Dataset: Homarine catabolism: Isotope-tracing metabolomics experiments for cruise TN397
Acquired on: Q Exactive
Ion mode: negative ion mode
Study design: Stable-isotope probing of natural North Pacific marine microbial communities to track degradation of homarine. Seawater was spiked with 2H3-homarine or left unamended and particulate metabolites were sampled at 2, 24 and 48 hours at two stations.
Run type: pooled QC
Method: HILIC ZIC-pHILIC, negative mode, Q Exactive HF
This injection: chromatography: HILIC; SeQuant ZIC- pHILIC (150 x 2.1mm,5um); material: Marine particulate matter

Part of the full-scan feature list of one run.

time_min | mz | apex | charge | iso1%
4.36 | 146.965 | 2.3e5 | - | -
4.36 | 211.946 | 1.0e5 | - | -
4.37 | 157.051 | 5.8e5 | - | -
4.37 | 124.051 | 5.7e5 | - | -
4.37 | 67.029 | 3.3e5 | - | -
4.37 | 156.056 | 1.4e5 | - | -
4.37 | 191.093 | 1.3e5 | - | -
4.37 | 211.073 | 1.3e5 | - | -
4.37 | 119.035 | 1.2e5 | - | -
4.37 | 204.089 | 1.1e5 | - | -
4.37 | 94.003 | 1.1e5 | - | -
4.37 | 196.062 | 9.9e4 | - | -
4.37 | 187.073 | 8.9e4 | - | -
4.37 | 230.104 | 8.8e4 | - | -
4.37 | 237.089 | 8.8e4 | - | -
4.37 | 110.024 | 8.1e4 | - | -
4.37 | 96.044 | 7.7e4 | - | -
4.37 | 131.043 | 6.8e4 | - | -
4.37 | 226.944 | 6.7e4 | - | -
4.37 | 191.057 | 6.3e4 | - | -
4.39 | 154.061 | 5.0e4 | - | -
4.40 | 85.040 | 9.4e4 | - | -
4.40 | 176.057 | 8.3e4 | - | -
4.40 | 110.071 | 5.5e4 | - | -
4.42 | 129.018 | 1.3e5 | - | -
4.42 | 77.968 | 7.0e4 | - | -
4.44 | 78.966 | 5.3e4 | - | -
4.45 | 72.016 | 1.2e5 | - | -
4.45 | 238.127 | 5.7e4 | - | -
4.47 | 126.030 | 5.9e4 | - | -
4.48 | 221.154 | 5.0e4 | - | -
4.50 | 105.982 | 5.1e4 | - | -
4.51 | 61.017 | 5.3e5 | - | -
4.51 | 151.050 | 6.2e4 | - | -
4.53 | 179.057 | 7.8e4 | - | -
4.53 | 108.044 | 7.5e4 | - | -
4.53 | 148.070 | 6.4e4 | - | -
4.56 | 201.078 | 1.0e5 | - | -
4.56 | 201.089 | 7.8e4 | - | -
4.56 | 237.089 | 5.9e4 | - | -
4.56 | 128.034 | 5.7e4 | - | -
4.56 | 147.055 | 5.1e4 | - | -
4.58 | 112.014 | 5.6e4 | - | -
4.61 | 89.023 | 4.7e5 | - | -
4.61 | 214.081 | 1.0e5 | - | -
4.62 | 147.030 | 8.1e4 | - | -
4.62 | 243.100 | 5.7e4 | - | -
4.62 | 248.766 | 5.1e4 | - | -
4.64 | 61.017 | 5.9e5 | - | -
4.64 | 124.051 | 4.8e5 | - | -
4.64 | 174.067 | 9.9e4 | - | -
4.64 | 200.057 | 5.5e4 | - | -
4.65 | 134.046 | 1.6e5 | - | -
4.65 | 132.039 | 5.7e4 | - | -
4.68 | 79.029 | 1.2e5 | - | -
4.70 | 76.969 | 5.7e5 | - | -
4.70 | 213.074 | 8.2e4 | - | -
4.72 | 119.035 | 7.7e4 | - | -
4.73 | 61.001 | 4.2e5 | - | -
4.78 | 199.170 | 6.0e4 | - | -
4.78 | 103.039 | 5.1e4 | - | -
4.79 | 164.071 | 4.8e5 | - | -
4.79 | 101.034 | 6.3e4 | - | -
4.79 | 100.003 | 5.3e4 | - | -
4.81 | 61.001 | 5.7e5 | - | -
4.81 | 91.039 | 6.1e4 | - | -
4.81 | 171.138 | 5.6e4 | - | -
4.81 | 227.202 | 5.4e4 | - | -
4.82 | 235.953 | 5.7e4 | - | -
4.84 | 61.004 | 6.7e4 | - | -
4.84 | 227.105 | 5.1e4 | - | -
4.84 | 126.066 | 5.0e4 | - | -
4.85 | 108.038 | 1.1e5 | - | -
4.85 | 146.046 | 9.1e4 | - | -
4.85 | 150.030 | 7.8e4 | - | -
4.85 | 109.941 | 6.1e4 | - | -
4.87 | 92.032 | 1.6e5 | - | -
4.87 | 249.098 | 6.9e4 | - | -
4.87 | 108.045 | 5.0e4 | - | -
4.87 | 473.282 | 5.0e4 | - | -
4.88 | 61.037 | 7.0e4 | - | -
4.88 | 137.071 | 5.3e4 | - | -
4.90 | 139.937 | 7.2e4 | - | -
4.90 | 218.104 | 5.8e4 | - | -
4.90 | 124.048 | 5.4e4 | - | -
4.90 | 103.029 | 4.9e4 | - | -
4.91 | 117.019 | 8.6e4 | - | -
4.91 | 134.054 | 6.1e4 | - | -
4.93 | 92.026 | 5.6e4 | - | -
4.94 | 66.017 | 6.6e4 | - | -
4.94 | 164.057 | 5.2e4 | - | -
4.96 | 117.045 | 8.9e4 | - | -
4.96 | 157.011 | 6.1e4 | - | -
4.97 | 61.027 | 1.3e5 | - | -
4.97 | 80.024 | 1.1e5 | - | -
4.97 | 88.039 | 6.2e4 | - | -
4.97 | 85.003 | 5.9e4 | - | -
4.99 | 124.050 | 5.0e5 | - | -
4.99 | 90.009 | 4.9e5 | - | -
4.99 | 93.008 | 3.8e5 | - | -
4.99 | 117.020 | 1.2e5 | - | -
4.99 | 96.044 | 7.2e4 | - | -
4.99 | 123.030 | 7.0e4 | - | -
4.99 | 193.073 | 6.2e4 | - | -
4.99 | 221.154 | 6.0e4 | - | -
4.99 | 255.100 | 5.6e4 | - | -
5.00 | 84.019 | 2.0e5 | - | -
5.00 | 99.055 | 5.8e4 | - | -
5.04 | 79.956 | 1.2e5 | - | -
5.04 | 268.946 | 5.6e4 | - | -
5.07 | 93.033 | 3.6e5 | - | -
5.07 | 157.011 | 6.1e4 | - | -
5.07 | 116.933 | 5.6e4 | - | -
5.08 | 336.327 | 6.5e4 | - | -
5.10 | 124.051 | 5.9e5 | - | -
5.10 | 61.001 | 4.8e5 | - | -
5.10 | 116.024 | 3.0e5 | - | -
5.10 | 165.077 | 1.5e5 | - | -
5.10 | 135.030 | 1.3e5 | - | -
5.10 | 164.082 | 1.1e5 | - | -
5.10 | 68.024 | 8.8e4 | - | -
5.10 | 179.057 | 6.5e4 | - | -
5.10 | 61.043 | 6.3e4 | - | -
5.10 | 131.043 | 6.1e4 | - | -
5.10 | 97.003 | 5.8e4 | - | -
5.10 | 229.084 | 5.5e4 | - | -
5.10 | 160.070 | 5.2e4 | - | -
5.11 | 122.035 | 4.8e5 | - | -
5.11 | 115.029 | 9.4e4 | - | -
5.13 | 104.024 | 1.8e5 | - | -
5.13 | 189.089 | 7.6e4 | - | -
5.13 | 172.070 | 5.4e4 | - | -
5.14 | 94.003 | 9.8e4 | - | -
5.14 | 93.028 | 7.5e4 | - | -
5.14 | 150.030 | 7.3e4 | - | -
5.14 | 193.073 | 5.8e4 | - | -
5.16 | 135.055 | 1.6e5 | - | -
5.16 | 214.081 | 8.9e4 | - | -
5.16 | 96.019 | 6.2e4 | - | -
5.16 | 129.030 | 5.8e4 | - | -
5.16 | 199.062 | 5.2e4 | - | -
5.17 | 76.987 | 4.9e5 | - | -
5.17 | 76.003 | 1.3e5 | - | -
5.17 | 266.089 | 1.1e5 | - | -
5.17 | 214.080 | 9.5e4 | - | -
5.17 | 166.062 | 8.5e4 | - | -
5.17 | 93.020 | 7.5e4 | - | -
5.17 | 115.014 | 6.5e4 | - | -
5.17 | 128.034 | 5.6e4 | - | -
5.19 | 101.034 | 6.3e4 | - | -
5.19 | 178.062 | 5.6e4 | - | -
5.21 | 77.968 | 5.9e4 | - | -
5.22 | 189.078 | 2.9e5 | - | -
5.22 | 161.082 | 2.4e5 | - | -
5.22 | 174.078 | 2.0e5 | - | -
5.22 | 117.019 | 1.7e5 | - | -
5.22 | 134.059 | 1.6e5 | - | -
5.22 | 210.059 | 1.5e5 | - | -
5.22 | 95.060 | 1.4e5 | - | -
5.22 | 147.030 | 1.3e5 | - | -
5.22 | 201.089 | 1.0e5 | - | -
5.22 | 196.062 | 9.2e4 | - | -
5.22 | 211.073 | 8.0e4 | - | -
5.22 | 148.070 | 6.0e4 | - | -
5.22 | 82.048 | 6.0e4 | - | -
5.22 | 170.046 | 5.4e4 | - | -
5.24 | 171.138 | 6.6e4 | - | -
5.25 | 248.766 | 9.6e4 | 3 | 48
5.25 | 249.178 | 7.6e4 | - | -
5.25 | 61.969 | 7.4e4 | - | -
5.25 | 94.931 | 6.9e4 | - | -
5.25 | 91.039 | 5.6e4 | - | -
5.25 | 95.028 | 5.5e4 | - | -
5.27 | 106.097 | 8.2e4 | - | -
5.27 | 212.235 | 8.0e4 | - | -
5.27 | 114.055 | 6.8e4 | - | -
5.27 | 243.100 | 6.8e4 | - | -
5.27 | 239.140 | 6.6e4 | - | -
5.30 | 83.043 | 7.8e4 | - | -
5.30 | 66.017 | 7.3e4 | - | -
5.30 | 74.990 | 6.2e4 | - | -
5.30 | 227.202 | 5.8e4 | - | -
5.30 | 103.029 | 5.1e4 | - | -
5.31 | 135.043 | 5.7e4 | - | -
5.31 | 115.005 | 5.1e4 | - | -
5.33 | 93.000 | 6.0e5 | - | -
5.33 | 136.059 | 7.8e4 | - | -
5.33 | 199.170 | 7.0e4 | - | -
5.33 | 207.066 | 6.6e4 | - | -
5.33 | 116.933 | 5.5e4 | - | -
5.33 | 139.062 | 5.5e4 | - | -
5.33 | 117.055 | 5.0e4 | - | -
5.34 | 158.046 | 1.9e5 | - | -
5.34 | 176.082 | 1.0e5 | - | -
5.36 | 171.067 | 4.8e5 | - | -
5.36 | 108.056 | 3.2e5 | - | -
5.36 | 146.035 | 1.4e5 | - | -
5.36 | 154.061 | 6.1e4 | - | -
5.36 | 126.030 | 5.9e4 | - | -
5.36 | 131.043 | 5.0e4 | - | -
5.36 | 189.089 | 5.0e4 | - | -
5.37 | 124.051 | 5.6e5 | - | -
5.37 | 162.078 | 2.6e5 | - | -
5.37 | 213.089 | 1.6e5 | - | -
5.37 | 94.040 | 1.5e5 | - | -
5.37 | 176.093 | 9.3e4 | - | -
5.37 | 96.044 | 8.4e4 | - | -
5.37 | 151.050 | 8.2e4 | - | -
5.37 | 149.054 | 7.3e4 | - | -
5.37 | 99.055 | 6.3e4 | - | -
5.40 | 203.093 | 1.1e5 | - | -
5.40 | 137.071 | 6.3e4 | - | -
5.40 | 205.073 | 6.2e4 | - | -
5.40 | 100.003 | 5.6e4 | - | -
5.40 | 137.054 | 5.1e4 | - | -
5.44 | 336.328 | 7.8e4 | - | -
5.45 | 84.008 | 2.0e5 | - | -
5.45 | 61.027 | 1.1e5 | - | -
5.45 | 239.106 | 8.0e4 | - | -
5.45 | 61.005 | 7.7e4 | - | -
5.45 | 237.089 | 5.2e4 | - | -
5.47 | 132.039 | 5.0e4 | - | -
5.51 | 129.055 | 5.3e4 | - | -
5.56 | 61.036 | 1.2e5 | - | -
5.57 | 124.050 | 4.7e5 | - | -
5.57 | 311.169 | 4.9e4 | - | -
5.59 | 154.947 | 7.9e4 | - | -
5.61 | 61.001 | 5.6e5 | - | -
5.61 | 152.001 | 1.2e5 | - | -
5.62 | 137.071 | 7.1e4 | - | -
5.62 | 226.932 | 5.0e4 | - | -
5.64 | 61.017 | 5.1e5 | - | -
5.64 | 90.027 | 1.8e5 | - | -
5.64 | 77.968 | 5.9e4 | - | -
5.65 | 119.035 | 9.0e4 | - | -
5.65 | 179.093 | 6.5e4 | - | -
5.65 | 116.034 | 6.0e4 | - | -
5.65 | 173.057 | 5.2e4 | - | -
5.65 | 181.073 | 5.1e4 | - | -
5.67 | 80.024 | 1.1e5 | - | -
5.67 | 61.004 | 7.6e4 | - | -
5.68 | 140.985 | 1.0e5 | - | -
5.68 | 134.054 | 5.5e4 | - | -
5.73 | 187.073 | 1.1e5 | - | -
5.73 | 188.057 | 8.1e4 | - | -
5.73 | 191.057 | 7.4e4 | - | -
5.73 | 147.055 | 6.7e4 | - | -
5.73 | 151.050 | 6.5e4 | - | -
5.73 | 122.054 | 5.7e4 | - | -
5.73 | 164.057 | 5.3e4 | - | -
5.74 | 213.074 | 1.0e5 | - | -
5.74 | 230.105 | 5.2e4 | - | -
5.74 | 239.113 | 4.9e4 | - | -
5.77 | 172.957 | 2.4e5 | - | -
5.77 | 126.066 | 6.1e4 | - | -
5.77 | 158.054 | 5.8e4 | - | -
5.77 | 96.019 | 5.7e4 | - | -
5.79 | 82.960 | 7.4e4 | - | -
5.80 | 78.918 | 7.4e4 | - | -
5.82 | 84.008 | 2.2e5 | - | -
5.82 | 214.081 | 8.3e4 | - | -
5.83 | 237.089 | 6.6e4 | - | -
5.83 | 158.035 | 6.2e4 | - | -
5.83 | 227.105 | 5.9e4 | - | -
5.85 | 228.069 | 5.5e4 | - | -
5.86 | 135.055 | 1.9e5 | - | -
5.86 | 148.062 | 1.5e5 | - | -
5.86 | 134.046 | 1.3e5 | - | -
5.86 | 155.035 | 9.4e4 | - | -
5.88 | 146.071 | 3.0e5 | - | -
5.88 | 144.056 | 2.8e5 | - | -
5.88 | 172.062 | 2.6e5 | - | -
5.88 | 104.024 | 2.0e5 | - | -
5.88 | 160.051 | 1.7e5 | - | -
5.88 | 213.089 | 1.6e5 | - | -
5.88 | 117.020 | 1.3e5 | - | -
5.88 | 174.067 | 9.7e4 | - | -
5.88 | 293.176 | 6.8e4 | - | -
5.88 | 189.089 | 6.7e4 | - | -
5.88 | 211.073 | 6.5e4 | - | -
5.88 | 97.003 | 5.8e4 | - | -
5.88 | 107.060 | 5.7e4 | - | -
5.88 | 187.098 | 5.4e4 | - | -
5.89 | 173.083 | 3.1e5 | - | -
5.89 | 154.086 | 1.2e5 | - | -
5.89 | 172.070 | 5.6e4 | - | -
5.89 | 131.043 | 5.2e4 | - | -
5.91 | 117.091 | 5.7e4 | - | -
5.91 | 311.169 | 5.5e4 | - | -
5.91 | 473.283 | 5.1e4 | - | -
5.92 | 213.074 | 9.4e4 | - | -
5.92 | 193.073 | 7.3e4 | - | -
5.94 | 96.044 | 7.2e4 | - | -
5.95 | 123.067 | 2.6e5 | - | -
5.95 | 146.046 | 9.8e4 | - | -
5.95 | 143.035 | 8.7e4 | - | -
5.95 | 169.051 | 8.6e4 | - | -
5.95 | 119.035 | 8.4e4 | - | -
5.95 | 243.100 | 6.8e4 | - | -
5.95 | 176.094 | 6.6e4 | - | -
5.95 | 103.029 | 5.5e4 | - | -
5.97 | 152.082 | 5.3e4 | - | -
5.98 | 122.071 | 1.1e5 | - | -
5.98 | 218.105 | 6.3e4 | - | -
5.98 | 157.011 | 5.9e4 | - | -
5.98 | 223.074 | 4.9e4 | - | -
6.00 | 163.062 | 6.1e5 | - | -
6.00 | 97.040 | 5.9e5 | - | -
6.00 | 135.067 | 4.3e5 | - | -
6.00 | 108.019 | 3.9e5 | - | -
6.00 | 84.019 | 3.6e5 | - | -
6.00 | 69.008 | 3.3e5 | - | -
6.00 | 134.071 | 3.0e5 | - | -
6.00 | 112.050 | 2.9e5 | - | -
6.00 | 179.057 | 2.8e5 | - | -
6.00 | 160.062 | 2.5e5 | - | -
6.00 | 113.035 | 2.4e5 | - | -
6.00 | 127.050 | 2.2e5 | - | -
6.00 | 94.029 | 2.0e5 | - | -
6.00 | 140.046 | 2.0e5 | - | -
6.00 | 125.035 | 2.0e5 | - | -
6.00 | 115.050 | 1.9e5 | - | -
6.00 | 112.040 | 1.9e5 | - | -
6.00 | 202.073 | 1.9e5 | - | -
6.00 | 184.062 | 1.7e5 | - | -
6.00 | 152.046 | 1.6e5 | - | -
6.00 | 137.046 | 1.4e5 | - | -
6.00 | 139.050 | 1.4e5 | - | -
6.00 | 126.066 | 1.4e5 | - | -
6.00 | 151.062 | 1.3e5 | - | -
6.00 | 99.055 | 1.3e5 | - | -
6.00 | 154.061 | 1.2e5 | - | -
6.00 | 191.093 | 1.2e5 | - | -
6.00 | 139.061 | 1.1e5 | - | -
6.00 | 101.034 | 1.1e5 | - | -
6.00 | 94.003 | 9.7e4 | - | -
6.00 | 125.071 | 9.6e4 | - | -
6.00 | 87.019 | 9.0e4 | - | -
6.00 | 180.077 | 9.0e4 | - | -
6.00 | 192.089 | 8.7e4 | - | -
6.00 | 126.030 | 8.4e4 | - | -
6.00 | 178.073 | 8.4e4 | - | -
6.00 | 110.071 | 8.3e4 | - | -
6.00 | 151.050 | 8.0e4 | - | -
6.00 | 119.048 | 7.6e4 | - | -
6.00 | 164.057 | 6.3e4 | - | -
6.00 | 215.104 | 6.2e4 | - | -
6.00 | 141.066 | 5.9e4 | - | -
6.00 | 112.014 | 5.7e4 | - | -
6.00 | 108.032 | 5.7e4 | - | -
6.00 | 123.030 | 5.6e4 | - | -
6.00 | 129.055 | 5.5e4 | - | -
6.00 | 182.046 | 5.4e4 | - | -
6.00 | 114.055 | 5.3e4 | - | -
6.00 | 176.046 | 4.9e4 | - | -
6.01 | 61.005 | 9.8e4 | - | -
6.01 | 77.968 | 5.8e4 | - | -
6.01 | 137.071 | 5.3e4 | - | -
6.01 | 179.093 | 5.3e4 | - | -
6.05 | 171.138 | 8.4e4 | - | -
6.05 | 230.105 | 5.5e4 | - | -
6.06 | 61.036 | 1.2e5 | - | -
6.06 | 200.057 | 7.4e4 | - | -
6.08 | 61.027 | 1.0e5 | - | -
6.11 | 61.017 | 5.4e5 | - | -
6.11 | 105.982 | 8.3e4 | - | -
6.11 | 152.038 | 8.3e4 | - | -
6.11 | 248.766 | 7.9e4 | - | -
6.12 | 96.019 | 6.0e4 | - | -
6.15 | 82.960 | 5.8e4 | - | -
6.16 | 91.039 | 4.1e5 | - | -
6.16 | 237.124 | 3.8e5 | 1 | 20
6.16 | 139.061 | 6.6e4 | - | -
6.16 | 116.034 | 5.0e4 | - | -
6.18 | 61.037 | 8.7e4 | - | -
6.20 | 136.039 | 2.3e5 | - | -
6.20 | 139.937 | 7.2e4 | - | -
6.21 | 99.055 | 7.3e4 | - | -
6.21 | 122.024 | 5.8e4 | - | -
6.21 | 93.000 | 5.6e4 | - | -
6.23 | 92.049 | 1.4e5 | - | -
6.24 | 119.035 | 8.1e4 | - | -
6.24 | 131.043 | 6.5e4 | - | -
6.24 | 193.073 | 6.1e4 | - | -
6.26 | 159.077 | 9.0e4 | - | -
6.26 | 109.941 | 6.3e4 | - | -
6.26 | 61.004 | 6.2e4 | - | -
6.26 | 123.984 | 5.3e4 | - | -
6.26 | 115.005 | 5.1e4 | - | -
6.27 | 114.935 | 1.0e5 | - | -
6.27 | 95.068 | 6.3e4 | - | -
6.29 | 116.024 | 2.6e5 | - | -
6.29 | 150.030 | 8.1e4 | - | -
6.29 | 201.089 | 7.4e4 | - | -
6.29 | 134.054 | 5.1e4 | - | -
6.30 | 122.035 | 5.1e5 | - | -
6.30 | 186.078 | 3.4e5 | - | -
6.30 | 107.037 | 1.7e5 | - | -
6.30 | 213.089 | 1.2e5 | - | -
6.30 | 109.051 | 1.2e5 | - | -
